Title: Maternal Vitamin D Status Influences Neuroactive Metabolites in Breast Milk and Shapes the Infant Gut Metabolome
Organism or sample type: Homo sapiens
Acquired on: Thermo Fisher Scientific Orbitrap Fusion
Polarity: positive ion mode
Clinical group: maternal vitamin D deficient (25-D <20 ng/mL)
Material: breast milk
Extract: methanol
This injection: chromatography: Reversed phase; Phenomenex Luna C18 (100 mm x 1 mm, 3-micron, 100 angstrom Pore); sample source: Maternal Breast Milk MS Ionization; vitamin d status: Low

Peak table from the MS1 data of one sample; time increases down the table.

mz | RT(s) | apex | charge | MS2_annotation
222.1852 | 772 | 2.9e5 | 1 | C14H24NO+
186.9562 | 772 | 4.0e5 | - |
186.9562 | 776 | 4.1e5 | - |
113.9637 | 777 | 3.3e5 | - |
179.0637 | 778 | 1.8e5 | 1 |
167.0702 | 778 | 4.2e5 | 1 | C9H11O3+
186.9562 | 786 | 4.0e5 | - |
186.9562 | 789 | 4.1e5 | - |
186.9562 | 800 | 4.2e5 | - |
113.9637 | 815 | 3.1e5 | - |
186.9562 | 816 | 4.0e5 | - |
186.9562 | 821 | 4.2e5 | - |
186.9562 | 824 | 4.0e5 | - |
186.9562 | 831 | 4.0e5 | - |
186.9562 | 834 | 4.0e5 | - |
130.1227 | 838 | 1.2e5 | 1 |
186.9562 | 841 | 3.9e5 | - |
186.9562 | 845 | 4.0e5 | - |
309.2271 | 859 | 1.7e5 | 1 | C15H33O6+
186.9562 | 860 | 4.2e5 | - |
183.0780 | 868 | 1.0e6 | - | C6H15O4P [M+H]+
155.0468 | 868 | 1.4e5 | 1 |
113.9637 | 878 | 2.9e5 | - |
186.9562 | 883 | 4.2e5 | - |
171.1492 | 883 | 4.0e5 | - |
195.0877 | 884 | 1.2e5 | - |
186.9562 | 886 | 4.0e5 | - |
186.9562 | 888 | 4.0e5 | - |
148.0869 | 889 | 1.9e5 | 1 | C8H10N3+
251.1641 | 896 | 1.7e5 | 1 | C15H23O3+
186.9562 | 903 | 4.0e5 | - |
186.9562 | 912 | 4.2e5 | - |
139.9879 | 922 | 2.0e5 | - |
154.9902 | 923 | 2.8e5 | - |
136.0215 | 924 | 2.4e6 | - |
113.9637 | 927 | 2.6e5 | - |
144.1382 | 931 | 2.5e5 | 1 |
257.0345 | 932 | 1.8e5 | 1 |
136.0214 | 934 | 1.0e7 | 1 |
137.0247 | 934 | 7.3e5 | - |
136.0214 | 939 | 8.0e6 | - |
136.0214 | 941 | 7.2e6 | - |
136.0215 | 946 | 4.8e6 | - |
136.0215 | 952 | 3.8e6 | - |
113.9637 | 952 | 2.7e5 | - |
186.9562 | 957 | 4.0e5 | - |
337.1981 | 957 | 2.7e5 | 1 |
113.9637 | 958 | 2.6e5 | - |
136.0215 | 960 | 2.0e6 | - |
113.9637 | 966 | 2.6e5 | - |
111.0203 | 970 | 2.6e5 | - |
139.0754 | 974 | 1.9e5 | 1 |
195.0877 | 976 | 1.2e5 | - |
303.0583 | 979 | 2.6e5 | - |
186.9562 | 981 | 4.0e5 | - |
236.2220 | 990 | 1.7e5 | 1 |
213.1459 | 991 | 2.1e6 | 1 |
173.1536 | 991 | 3.2e5 | 1 |
191.1640 | 992 | 3.3e6 | 1 | C10H23O3+
115.1117 | 992 | 3.2e5 | - | C7H15O+
290.0810 | 992 | 2.0e5 | 1 |
186.9562 | 993 | 4.0e5 | - |
186.9562 | 996 | 4.4e5 | - |
186.9562 | 1002 | 4.9e5 | - |
111.0203 | 1002 | 2.8e5 | - |
113.9637 | 1002 | 2.3e5 | - |
113.9637 | 1008 | 2.2e5 | - |
186.9562 | 1015 | 4.6e5 | - |
186.9562 | 1017 | 4.7e5 | - |
111.0203 | 1020 | 2.9e5 | - |
136.0215 | 1021 | 4.2e5 | - |
169.9773 | 1028 | 1.7e5 | - |
186.9562 | 1029 | 4.9e5 | - |
113.9637 | 1029 | 2.1e5 | 1 |
158.9613 | 1029 | 4.5e5 | - |
186.9562 | 1031 | 4.8e5 | - |
111.0203 | 1033 | 3.1e5 | - |
192.1383 | 1034 | 1.5e5 | 1 | C12H18NO+
186.9562 | 1038 | 4.6e5 | - |
181.1223 | 1043 | 1.7e5 | 1 |
111.0203 | 1045 | 3.2e5 | - |
156.9907 | 1046 | 1.6e5 | - |
186.9562 | 1046 | 4.5e5 | - |
111.0203 | 1048 | 3.2e5 | - |
186.9562 | 1049 | 4.8e5 | - |
113.9637 | 1049 | 1.9e5 | - |
113.9637 | 1053 | 2.0e5 | - |
186.9562 | 1055 | 4.6e5 | - |
113.9637 | 1060 | 1.9e5 | - |
158.1539 | 1063 | 3.4e5 | 1 |
186.9562 | 1063 | 4.7e5 | - |
111.0203 | 1066 | 3.2e5 | - |
294.7509 | 1066 | 1.3e5 | - |
186.9562 | 1072 | 4.8e5 | - |
111.0203 | 1072 | 3.1e5 | - |
249.2060 | 1079 | 1.3e5 | 1 |
186.9562 | 1082 | 4.7e5 | - |
111.0203 | 1089 | 3.2e5 | - |
139.9879 | 1090 | 2.7e5 | - |
186.9562 | 1092 | 4.4e5 | - |
